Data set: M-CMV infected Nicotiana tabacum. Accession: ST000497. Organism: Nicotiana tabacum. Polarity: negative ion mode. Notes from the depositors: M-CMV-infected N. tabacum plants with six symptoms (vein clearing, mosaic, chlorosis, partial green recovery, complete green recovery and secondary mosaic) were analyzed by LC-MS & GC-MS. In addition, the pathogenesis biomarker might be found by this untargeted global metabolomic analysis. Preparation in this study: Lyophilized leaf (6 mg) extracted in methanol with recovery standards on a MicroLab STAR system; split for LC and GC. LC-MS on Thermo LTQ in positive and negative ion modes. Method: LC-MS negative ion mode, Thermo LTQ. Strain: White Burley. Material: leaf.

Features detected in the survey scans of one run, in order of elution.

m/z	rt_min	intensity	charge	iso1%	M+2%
803.4	3.96	3.2e3	1	57	-
201.1	3.96	2.4e3	-	-	-
249.1	3.96	2.3e3	-	-	-
468.6	3.96	1.6e3	-	-	-
250.2	3.96	1.2e3	-	-	-
342.3	3.96	1.1e3	-	-	-
579.4	3.96	1.0e3	-	-	-
236.3	3.96	8.7e2	-	-	-
464.8	3.96	7.4e2	-	-	-
357.1	3.97	6.1e3	1	17	13
681.2	3.97	1.5e3	1	50	-
834.9	3.97	7.2e2	-	-	-
653.7	3.97	6.9e2	-	-	-
565.1	3.97	6.9e2	-	-	-
442.2	3.97	6.7e2	-	-	-
373.0	3.97	1.5e3	-	-	-
601.4	3.97	1.2e3	-	-	-
418.3	3.97	7.9e2	-	-	-
300.3	3.97	7.9e2	-	-	-
250.6	3.98	2.7e3	-	-	-
239.0	3.98	1.5e3	-	-	-
287.1	3.98	8.1e2	-	-	-
637.5	3.98	7.9e2	-	-	-
678.5	3.98	7.7e2	-	-	-
392.9	3.98	6.7e2	-	-	-
369.1	3.99	1.2e3	-	-	-
329.1	3.99	1.0e3	-	-	-
469.4	3.99	8.6e2	-	-	-
226.1	3.99	7.8e2	-	-	-
345.7	3.99	7.0e2	-	-	-
722.3	3.99	6.9e2	-	-	-
863.3	4.00	1.3e3	-	-	-
410.0	4.00	1.1e3	-	-	-
409.0	4.00	1.1e3	-	-	-
289.1	4.00	9.9e2	-	-	-
489.4	4.00	9.6e2	-	-	-
680.7	4.00	8.9e2	-	-	-
575.4	4.00	8.2e2	-	-	-
595.3	4.00	7.8e2	-	-	-
345.2	4.00	7.3e2	-	-	-
805.5	4.01	3.1e3	-	-	-
327.3	4.01	1.9e3	-	-	-
748.1	4.01	1.5e3	-	-	-
849.5	4.01	1.0e3	-	-	-
265.2	4.01	3.9e3	-	-	-
387.2	4.01	1.3e3	-	-	-
479.1	4.01	9.8e2	-	-	-
835.5	4.01	6.9e2	-	-	-
310.2	4.02	1.9e3	-	-	-
634.5	4.02	1.2e3	-	-	-
312.2	4.02	1.1e3	-	-	-
248.1	4.02	6.7e2	-	-	-
482.3	4.03	1.7e3	-	-	-
542.7	4.03	1.5e3	-	-	-
291.0	4.03	1.1e3	-	-	-
393.4	4.03	1.1e3	-	-	-
350.4	4.03	8.1e2	-	-	-
356.5	4.03	7.9e2	-	-	-
659.5	4.03	6.9e2	-	-	-
412.4	4.03	6.8e2	-	-	-
106.3	4.04	3.8e3	-	-	-
277.2	4.04	1.9e3	-	-	-
451.3	4.04	1.4e3	-	-	-
478.6	4.04	9.9e2	-	-	-
723.1	4.04	8.6e2	-	-	-
739.4	4.04	8.1e2	-	-	-
679.3	4.04	7.6e2	-	-	-
696.7	4.04	7.4e2	-	-	-
375.0	4.04	7.1e2	-	-	-
717.0	4.04	6.9e2	-	-	-
474.4	4.05	2.6e3	1	23	18
673.2	4.05	1.4e3	-	-	-
358.8	4.05	9.6e2	1	33	-
347.0	4.05	8.8e2	-	-	-
416.9	4.05	8.1e2	-	-	-
642.7	4.05	7.7e2	-	-	-
509.2	4.05	7.7e2	-	-	-
609.6	4.05	7.4e2	-	-	-
530.7	4.05	6.9e2	-	-	-
395.2	4.05	2.6e3	-	-	-
250.2	4.05	1.4e3	-	-	-
309.1	4.05	7.4e2	-	-	-
406.4	4.05	7.2e2	-	-	-
430.2	4.05	7.2e2	-	-	-
212.1	4.06	1.2e3	-	-	-
577.2	4.06	1.2e3	-	-	-
491.4	4.06	1.2e3	-	-	-
517.3	4.06	1.1e3	-	-	-
315.0	4.06	1.1e3	-	-	-
266.5	4.06	1.0e3	-	-	-
564.4	4.06	9.0e2	1	50	-
597.3	4.06	8.6e2	-	-	-
707.4	4.07	1.7e3	1	49	-
293.2	4.07	1.1e3	-	-	-
535.3	4.07	9.8e2	-	-	-
298.3	4.07	7.0e2	-	-	-
265.0	4.08	2.7e3	-	-	-
211.1	4.08	1.9e3	-	-	-
86.3	4.08	1.7e3	-	-	-
264.3	4.08	1.2e3	-	-	-
348.8	4.08	1.1e3	-	-	-
233.1	4.08	9.2e2	-	-	-
400.4	4.08	8.5e2	-	-	-
338.2	4.08	8.1e2	-	-	-
651.3	4.08	7.3e2	-	-	-
303.1	4.08	7.0e2	-	-	-
323.1	4.09	2.5e3	-	-	-
832.2	4.09	1.7e3	-	-	-
340.2	4.09	1.0e3	-	-	-
769.6	4.09	7.7e2	1	51	-
272.8	4.10	1.4e3	-	-	-
373.2	4.10	1.3e3	-	-	-
714.8	4.10	6.9e2	-	-	-
909.1	4.10	1.2e3	-	-	-
339.1	4.10	1.2e3	-	-	-
715.2	4.10	1.2e3	1	58	-
759.5	4.10	1.1e3	-	-	-
278.7	4.10	9.4e2	-	-	-
272.3	4.10	8.7e2	-	-	-
356.3	4.10	7.9e2	-	-	-
301.1	4.10	7.6e2	-	-	-
379.0	4.10	6.9e2	-	-	-
177.1	4.11	2.7e3	-	-	-
128.1	4.11	2.1e3	-	-	-
96.1	4.11	8.4e2	-	-	-
418.3	4.11	8.2e2	-	-	-
398.8	4.11	7.2e2	-	-	-
871.6	4.11	7.0e2	-	-	-
228.2	4.12	1.5e3	-	-	-
279.2	4.12	1.3e3	-	-	-
705.5	4.13	1.6e3	1	67	-
258.4	4.13	7.5e2	-	-	-
461.4	4.13	7.2e2	-	-	-
749.8	4.13	7.1e2	-	-	-
693.5	4.13	6.8e2	-	-	-
819.4	4.14	5.5e3	-	-	-
472.4	4.14	2.9e3	1	41	-
470.5	4.14	9.8e2	-	-	-
306.9	4.14	7.7e2	-	-	-
425.2	4.14	7.1e2	-	-	-
459.0	4.14	6.9e2	-	-	-
325.3	4.14	5.7e3	1	33	-
228.9	4.14	4.5e3	-	-	-
345.2	4.14	3.0e3	1	36	-
263.2	4.14	2.9e3	-	-	-
311.3	4.14	2.1e3	-	-	-
712.5	4.14	1.1e3	1	55	-
396.9	4.14	7.7e2	-	-	-
636.5	4.14	7.2e2	-	-	-
421.3	4.14	7.2e2	-	-	-
315.3	4.15	1.5e3	-	-	-
493.3	4.15	9.5e2	-	-	-
567.3	4.15	7.9e2	-	-	-
428.3	4.15	7.2e2	-	-	-
827.4	4.16	4.7e3	1	33	27
402.3	4.16	2.0e3	-	-	-
849.4	4.16	1.6e3	-	-	-
851.6	4.16	9.7e2	-	-	-
691.4	4.16	8.0e2	-	-	-
612.8	4.16	7.7e2	-	-	-
651.1	4.16	7.5e2	-	-	-
843.8	4.16	6.8e2	-	-	-
204.1	4.17	5.5e3	-	-	-
114.1	4.17	3.4e3	-	-	-
316.3	4.17	2.1e3	-	-	-
217.9	4.17	1.7e3	-	-	-
783.9	4.17	1.6e3	-	-	-
607.4	4.17	1.2e3	-	-	-
252.1	4.17	1.2e3	-	-	-
374.2	4.17	1.2e3	-	-	-
432.2	4.17	1.2e3	-	-	-
943.7	4.17	1.1e3	-	-	-
873.6	4.17	7.9e2	-	-	-
341.0	4.18	5.2e3	-	-	-
365.2	4.18	3.5e3	-	-	-
449.2	4.18	2.6e3	-	-	-
653.2	4.18	1.7e3	-	-	-
514.2	4.18	1.6e3	-	-	-
533.3	4.18	1.1e3	-	-	-
429.1	4.18	8.9e2	-	-	-
701.2	4.18	8.5e2	-	-	-
539.1	4.18	7.8e2	-	-	-
152.1	4.18	2.9e3	-	-	-
699.5	4.18	2.7e3	1	40	-
100.1	4.18	2.6e3	-	-	-
388.8	4.18	2.4e3	-	-	-
403.2	4.18	1.2e3	-	-	-
174.1	4.18	1.0e3	-	-	-
722.6	4.18	9.6e2	-	-	-
721.4	4.18	9.2e2	-	-	-
154.2	4.19	4.4e3	-	-	-
433.0	4.19	1.8e3	-	-	-
389.5	4.19	1.2e3	-	-	-
561.1	4.19	1.0e3	-	-	-
998.8	4.19	1.0e3	-	-	-
517.1	4.19	8.5e2	-	-	-
516.2	4.19	7.4e2	-	-	-
215.1	4.20	1.4e3	-	-	-
469.0	4.20	1.2e3	-	-	-
314.8	4.20	1.1e3	-	-	-
